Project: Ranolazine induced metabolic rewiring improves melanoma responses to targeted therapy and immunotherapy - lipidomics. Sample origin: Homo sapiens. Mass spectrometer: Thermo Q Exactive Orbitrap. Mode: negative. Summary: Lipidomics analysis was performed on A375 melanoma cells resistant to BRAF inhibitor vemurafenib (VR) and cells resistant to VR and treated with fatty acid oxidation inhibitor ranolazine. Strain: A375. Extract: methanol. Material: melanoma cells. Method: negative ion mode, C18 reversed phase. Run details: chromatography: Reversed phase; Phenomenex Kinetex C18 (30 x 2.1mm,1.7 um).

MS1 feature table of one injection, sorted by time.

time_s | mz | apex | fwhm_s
257 | 183.0366 | 4.1e4 | 20
257 | 427.3073 | 2.7e4 | 5
257 | 559.2763 | 2.6e4 | 5
257 | 250.1452 | 3.1e4 | 4
257 | 327.1093 | 2.8e4 | 10
257 | 501.3082 | 2.8e4 | 8
257 | 347.1358 | 2.6e4 | 2
257 | 365.1646 | 4.8e4 | 63
257 | 421.2462 | 2.7e4 | 4
258 | 245.0669 | 2.8e4 | 6
258 | 441.2865 | 2.6e4 | 7
258 | 243.9533 | 3.0e4 | 8
258 | 411.2395 | 2.7e4 | 5
259 | 411.3122 | 3.0e4 | 5
260 | 509.3626 | 3.7e4 | 37
260 | 575.3086 | 3.0e4 | 24
260 | 161.9129 | 6.2e4 | 25
260 | 365.2668 | 3.7e4 | 52
261 | 1403.9983 | 6.5e4 | 2
261 | 873.7079 | 3.7e4 | 2
261 | 633.6201 | 2.8e4 | 8
261 | 200.8585 | 2.6e4 | 2
261 | 744.5563 | 1.5e5 | 4
261 | 134.8936 | 1.5e5 | 8
261 | 742.5407 | 1.5e5 | 5
261 | 750.5451 | 1.2e5 | 4
261 | 792.5810 | 1.2e5 | 5
261 | 199.8047 | 1.1e5 | 28
261 | 776.5587 | 9.3e4 | 3
261 | 766.5423 | 8.1e4 | 3
261 | 156.9802 | 7.8e4 | 12
261 | 788.5488 | 7.6e4 | 7
261 | 774.5451 | 7.5e4 | 4
261 | 716.5250 | 6.9e4 | 4
261 | 871.6927 | 6.5e4 | 3
261 | 1430.0139 | 6.2e4 | 2
261 | 746.5144 | 6.0e4 | 4
261 | 359.2084 | 6.0e4 | 68
261 | 764.5565 | 5.3e4 | 5
261 | 700.5300 | 5.2e4 | 5
261 | 832.6086 | 5.0e4 | 3
261 | 533.2978 | 4.6e4 | 58
261 | 136.8906 | 4.0e4 | 10
261 | 439.3801 | 3.7e4 | 55
261 | 455.2292 | 3.5e4 | 50
261 | 330.1648 | 3.4e4 | 32
261 | 327.1093 | 3.2e4 | 26
261 | 490.1305 | 3.0e4 | 7
261 | 371.1358 | 2.6e4 | 5
261 | 846.6236 | 1.3e5 | 4
261 | 816.5782 | 1.2e5 | 5
261 | 761.5844 | 1.0e5 | 4
261 | 790.5657 | 9.6e4 | 5
261 | 795.5515 | 8.8e4 | 5
261 | 722.5142 | 8.1e4 | 4
261 | 794.5467 | 6.9e4 | 6
261 | 847.5833 | 6.6e4 | 5
261 | 804.5777 | 6.4e4 | 4
261 | 842.5939 | 6.2e4 | 5
261 | 747.5188 | 6.2e4 | 4
261 | 804.6141 | 5.2e4 | 4
261 | 849.5990 | 4.9e4 | 5
261 | 519.2816 | 4.2e4 | 57
261 | 820.5614 | 4.0e4 | 5
261 | 390.2950 | 4.0e4 | 10
261 | 778.5717 | 4.0e4 | 3
261 | 531.3183 | 3.3e4 | 2
261 | 509.4219 | 2.6e4 | 13
262 | 501.2717 | 5.1e4 | 63
262 | 505.2667 | 4.1e4 | 59
262 | 793.5347 | 3.6e4 | 7
262 | 290.9694 | 3.4e4 | 36
262 | 529.3020 | 3.3e4 | 29
262 | 177.0915 | 3.2e4 | 38
262 | 242.1115 | 2.9e4 | 26
262 | 388.2072 | 2.8e4 | 7
262 | 573.2925 | 2.8e4 | 7
262 | 433.2089 | 6.7e4 | 65
262 | 487.2557 | 6.2e4 | 65
262 | 501.3082 | 2.9e4 | 7
262 | 413.2916 | 2.7e4 | 13
262 | 513.2700 | 2.6e4 | 8
263 | 399.2759 | 3.8e4 | 52
263 | 273.1712 | 2.9e4 | 3
263 | 311.1869 | 2.7e4 | 5
263 | 357.2652 | 2.6e4 | 3
263 | 217.1081 | 1.0e5 | 68
263 | 239.0921 | 6.3e4 | 67
263 | 391.2348 | 3.0e4 | 11
263 | 431.2658 | 2.4e4 | 3
264 | 285.1349 | 8.5e4 | 100
264 | 413.1824 | 4.7e4 | 59
264 | 353.1994 | 4.4e4 | 59
264 | 355.2497 | 3.5e4 | 57
264 | 559.3135 | 2.8e4 | 11
264 | 675.6677 | 2.5e4 | 3
264 | 213.1131 | 6.0e4 | 68
264 | 441.2865 | 3.2e4 | 21
264 | 191.1073 | 2.9e4 | 9
264 | 295.1555 | 2.4e4 | 3
264 | 288.9955 | 2.4e4 | 2
264 | 321.1560 | 4.0e4 | 52
264 | 371.2446 | 3.8e4 | 28
265 | 347.1718 | 7.9e4 | 68
265 | 397.1876 | 3.8e4 | 54
265 | 467.3749 | 3.5e4 | 25
265 | 453.2347 | 3.1e4 | 19
265 | 579.5367 | 2.8e4 | 10
265 | 427.3072 | 2.7e4 | 8
265 | 255.2192 | 2.6e4 | 8
265 | 550.2513 | 2.5e4 | 6
265 | 389.2191 | 6.3e4 | 66
265 | 475.2197 | 4.1e4 | 52
265 | 450.1986 | 3.4e4 | 22
265 | 473.2032 | 3.1e4 | 28
265 | 419.2662 | 3.0e4 | 30
265 | 300.1540 | 2.5e4 | 5
265 | 525.2509 | 1.1e5 | 56
265 | 457.2089 | 4.4e4 | 59
265 | 281.1398 | 4.0e4 | 59
265 | 529.2645 | 3.8e4 | 47
265 | 508.2403 | 3.7e4 | 22
265 | 499.2555 | 3.5e4 | 49
265 | 487.2185 | 3.5e4 | 31
265 | 547.3131 | 3.3e4 | 32
265 | 633.6198 | 3.2e4 | 3
265 | 487.2922 | 3.2e4 | 22
265 | 316.1489 | 2.9e4 | 6
265 | 559.2762 | 2.9e4 | 21
265 | 358.1965 | 2.8e4 | 8
265 | 551.3079 | 2.7e4 | 5
265 | 540.2671 | 2.7e4 | 5
265 | 295.1191 | 2.7e4 | 5
265 | 513.3074 | 2.6e4 | 4
265 | 390.2949 | 2.5e4 | 3
265 | 346.1595 | 2.3e4 | 3
265 | 127.0389 | 2.2e4 | 2
266 | 339.1828 | 4.5e4 | 63
266 | 501.2349 | 4.2e4 | 50
266 | 399.1667 | 3.9e4 | 60
266 | 359.1358 | 3.8e4 | 56
266 | 545.2968 | 3.6e4 | 51
266 | 535.2774 | 3.0e4 | 14
266 | 481.4271 | 2.8e4 | 5
266 | 510.2203 | 2.8e4 | 3
266 | 340.2037 | 2.8e4 | 18
266 | 573.3290 | 2.5e4 | 3
266 | 162.0189 | 2.3e4 | 4
266 | 359.1719 | 1.3e5 | 108
266 | 391.1986 | 7.7e4 | 66
266 | 431.1934 | 6.2e4 | 67
266 | 211.0975 | 5.0e4 | 65
266 | 425.2916 | 3.3e4 | 4
266 | 375.2396 | 3.2e4 | 18
266 | 229.1810 | 3.0e4 | 13
266 | 451.2564 | 3.0e4 | 26
266 | 403.1621 | 2.9e4 | 11
266 | 279.2335 | 2.4e4 | 7
267 | 345.1561 | 1.3e5 | 98
267 | 389.1827 | 1.0e5 | 79
267 | 466.1938 | 3.1e4 | 18
267 | 337.1875 | 2.4e4 | 5
267 | 397.2965 | 2.7e4 | 21
267 | 409.3330 | 2.5e4 | 5
267 | 427.2706 | 2.4e4 | 3
267 | 433.2454 | 6.8e4 | 67
267 | 543.2816 | 3.6e4 | 22
267 | 367.2859 | 3.4e4 | 30
268 | 515.2501 | 4.1e4 | 57
268 | 459.1884 | 2.3e4 | 4
268 | 471.2239 | 4.3e4 | 55
268 | 323.1507 | 2.8e4 | 9
268 | 492.2091 | 2.7e4 | 9
268 | 347.1356 | 2.6e4 | 6
268 | 403.2710 | 2.5e4 | 10
269 | 227.0925 | 8.3e4 | 92
269 | 503.2874 | 4.6e4 | 57
269 | 318.1644 | 3.4e4 | 46
269 | 153.1025 | 3.2e4 | 8
269 | 425.1836 | 2.5e4 | 4
269 | 259.1554 | 8.7e4 | 122
269 | 228.1606 | 7.4e4 | 3
269 | 317.1974 | 6.5e4 | 70
269 | 245.1397 | 5.8e4 | 67
269 | 333.1926 | 5.4e4 | 64
269 | 357.2291 | 5.1e4 | 65
269 | 287.1870 | 4.9e4 | 66
269 | 266.1520 | 4.6e4 | 18
269 | 216.1241 | 4.2e4 | 6
269 | 319.1769 | 4.1e4 | 60
269 | 273.1712 | 4.0e4 | 6
269 | 131.0703 | 3.5e4 | 3
269 | 181.0865 | 3.0e4 | 8
269 | 415.2709 | 2.8e4 | 7
269 | 545.2592 | 2.7e4 | 17
269 | 633.6201 | 2.7e4 | 8
269 | 250.1452 | 2.6e4 | 7
269 | 554.2828 | 2.4e4 | 4
269 | 209.1181 | 2.2e4 | 3
269 | 477.2503 | 1.0e5 | 60
